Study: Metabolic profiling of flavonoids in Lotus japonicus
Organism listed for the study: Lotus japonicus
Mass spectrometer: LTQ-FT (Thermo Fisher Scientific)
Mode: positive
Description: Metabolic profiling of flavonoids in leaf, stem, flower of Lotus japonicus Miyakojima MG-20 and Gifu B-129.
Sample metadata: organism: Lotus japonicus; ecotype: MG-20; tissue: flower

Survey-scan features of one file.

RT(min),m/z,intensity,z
0.31,266.2335,2.7e5,-
0.53,266.2335,2.8e5,-
0.87,266.2335,2.6e5,-
1.06,266.2335,2.6e5,1
1.32,266.2335,2.5e5,-
1.47,266.2335,2.5e5,-
1.93,294.2648,5.6e5,-
2.02,294.2648,5.5e5,-
2.30,294.2648,5.3e5,-
2.33,266.2335,1.8e5,-
3.43,294.2648,4.3e5,1
4.47,271.1889,2.2e5,-
4.67,294.2648,4.1e5,1
4.81,280.9942,2.7e5,1
4.90,280.9942,3.7e5,1
4.96,480.9859,1.7e5,-
5.02,280.9942,4.7e5,-
5.21,265.0166,3.3e5,-
5.22,280.9942,4.0e5,-
5.33,294.2651,2.9e5,1
5.36,342.1408,6.0e5,1
5.39,287.1629,8.7e5,-
5.45,287.1630,1.2e6,1
5.47,304.1517,1.9e5,1
5.48,273.1375,1.7e5,-
5.50,342.1078,1.7e5,1
5.58,273.1376,2.0e5,-
5.59,342.8203,2.4e5,-
5.69,280.8198,2.3e5,-
5.69,364.7818,1.7e5,-
5.70,290.8486,3.9e5,-
5.70,374.8107,1.9e5,-
5.73,273.1376,2.3e5,1
5.73,376.8974,1.8e5,-
5.75,378.9839,5.6e5,-
5.76,341.0276,1.1e6,1
5.76,511.0385,5.5e5,-
5.76,548.9949,3.6e5,-
5.78,265.1148,7.5e5,1
5.83,529.2244,2.3e5,-
5.83,266.1188,1.9e5,1
5.88,279.1311,3.3e5,1
5.88,338.2552,2.2e5,1
5.92,293.1467,6.4e5,1
5.92,258.1110,3.9e5,1
5.92,399.1462,3.4e5,1
6.01,368.2657,1.7e5,1
6.09,396.2608,3.4e5,1
6.14,504.1948,2.4e5,1
6.16,564.2167,3.0e5,1
6.16,328.1253,1.9e5,1
6.17,352.2709,3.5e5,1
6.19,490.1790,6.0e5,1
6.19,262.1296,2.5e5,1
6.24,649.2227,2.1e5,1
6.25,325.1140,3.5e6,1
6.30,360.1517,2.3e5,1
6.35,519.1808,3.5e5,1
6.44,352.2710,1.6e5,1
6.45,294.2651,2.8e5,1
6.52,322.2238,2.7e5,1
6.53,364.2710,9.2e5,1
6.53,370.1725,6.0e5,1
6.53,384.1520,1.8e5,1
6.55,381.0813,3.6e5,-
6.56,573.2542,2.9e5,1
6.58,458.1887,5.3e6,1
6.58,915.3752,4.1e5,1
6.60,800.3091,8.2e5,1
6.61,1142.4336,1.7e5,1
6.67,325.1143,7.2e5,1
6.75,294.2651,2.9e5,-
6.75,702.2710,2.1e5,1
6.77,360.1517,4.3e5,1
6.77,707.2263,2.4e5,1
6.77,723.2007,1.9e5,1
6.78,547.2379,2.0e5,1
6.80,504.1947,1.3e6,1
6.80,846.3156,2.7e5,1
6.83,294.2652,3.6e5,1
6.86,593.1961,2.6e5,1
6.88,365.1072,1.8e5,1
6.94,335.0654,2.8e5,1
6.96,376.0399,3.0e5,1
6.96,609.2845,1.7e5,1
6.97,294.2651,3.5e5,1
7.10,346.2603,3.7e5,1
7.11,443.1393,2.0e5,1
7.16,607.2117,2.3e5,1
7.18,664.1207,2.5e5,1
7.21,527.2112,1.6e5,1
7.22,482.1101,3.0e5,1
7.22,294.2651,1.6e5,-
7.25,401.2414,3.2e5,1
7.28,324.2394,2.1e5,1
7.28,294.2652,1.9e5,-
7.30,307.0846,2.7e5,2
7.32,613.1630,2.8e5,1
7.32,338.1461,2.6e5,1
7.41,366.2864,1.2e6,1
7.41,354.1774,2.0e5,1
7.43,324.2394,3.8e5,1
7.79,294.2650,3.8e5,1
7.90,294.2649,4.0e5,-
7.93,308.0922,2.9e5,-
8.05,308.0922,3.2e5,-
8.19,308.0922,3.6e5,-
8.21,294.2649,3.1e5,1
8.29,294.2649,3.1e5,1
8.49,366.2864,2.0e5,1
8.65,308.0922,2.9e5,-
8.80,294.2649,3.1e5,-
9.20,308.0922,2.1e5,-
9.54,308.0922,1.7e5,-
9.64,271.1889,1.6e5,1
9.69,294.2649,3.2e5,1
9.88,271.1889,1.6e5,-
10.00,294.2649,3.3e5,-
10.16,401.2411,2.5e5,1
10.32,308.0919,1.2e6,1
10.82,407.0449,3.2e5,1
10.82,500.0506,1.7e5,2
11.22,294.2650,2.9e5,-
11.34,294.2650,2.7e5,-
11.55,407.0449,3.0e5,-
11.55,381.1342,1.7e5,1
11.66,294.2650,2.7e5,1
11.87,294.2649,2.8e5,-
11.97,271.1889,2.0e5,1
12.24,332.1352,2.2e5,1
12.36,271.1890,1.8e5,-
12.56,317.0965,1.6e6,-
12.58,333.0709,2.2e5,-
12.63,613.1624,6.7e5,1
12.67,294.2651,1.7e5,-
12.77,279.1560,1.3e6,1
12.78,333.0709,2.1e5,-
12.80,322.1079,1.3e6,1
12.81,469.1620,5.1e5,1
12.84,317.0966,2.0e6,1
12.84,480.1159,5.5e5,1
12.84,333.0709,2.5e5,1
12.86,295.1146,1.5e6,1
12.88,279.1559,3.5e6,-
13.00,279.1559,3.7e6,1
13.06,380.3021,1.3e6,1
13.09,338.2552,4.1e5,1
13.19,398.2039,2.0e5,1
13.44,376.0395,4.8e5,1
13.60,314.0923,2.1e5,2
13.64,294.2650,1.9e5,-
13.68,362.0875,2.3e5,1
13.82,380.3020,1.2e6,1
13.83,338.2551,4.0e5,1
13.87,382.2089,1.8e5,1
13.91,384.2245,1.9e5,1
13.93,294.2651,1.9e5,-
13.99,314.0922,6.5e5,2
14.01,627.1780,4.6e5,1
14.07,294.2650,2.6e5,-
14.07,271.1890,2.2e5,-
14.07,430.2820,1.7e5,1
14.09,432.1883,5.5e5,1
14.12,434.2038,1.1e6,1
14.16,294.2650,2.6e5,-
14.25,271.1889,2.2e5,1
14.26,649.2218,2.0e5,1
14.32,294.2649,2.6e5,1
14.45,268.1044,5.7e6,1
14.46,516.3045,1.8e5,1
14.55,271.1889,2.1e5,-
14.59,649.2218,2.6e5,1
14.60,386.2917,2.7e5,1
14.62,294.2650,2.4e5,-
14.71,271.1889,2.3e5,-
15.06,321.6017,2.0e5,-
15.09,294.2650,2.7e5,-
15.14,505.2513,3.6e5,1
15.14,275.1112,2.1e5,1
15.15,573.2227,1.8e5,2
15.15,266.2336,1.7e5,-
15.20,447.1612,5.4e5,2
15.24,284.1000,2.3e5,-
15.26,321.0998,3.1e6,2
15.26,641.1929,2.0e6,1
15.26,322.0981,2.6e5,2
15.27,446.1534,2.8e5,2
15.30,284.0999,4.2e5,1
15.38,271.1890,2.4e5,-
15.62,294.2650,3.0e5,1
15.73,271.1889,2.7e5,1
15.87,294.2649,2.9e5,-
15.87,266.2336,1.7e5,1
15.93,294.2649,3.0e5,1
15.93,295.1511,2.1e5,1
15.93,300.1065,2.0e5,1
15.95,266.2336,1.7e5,-
16.08,271.1889,2.8e5,1
16.22,294.2649,2.9e5,-
16.33,271.1889,2.7e5,1
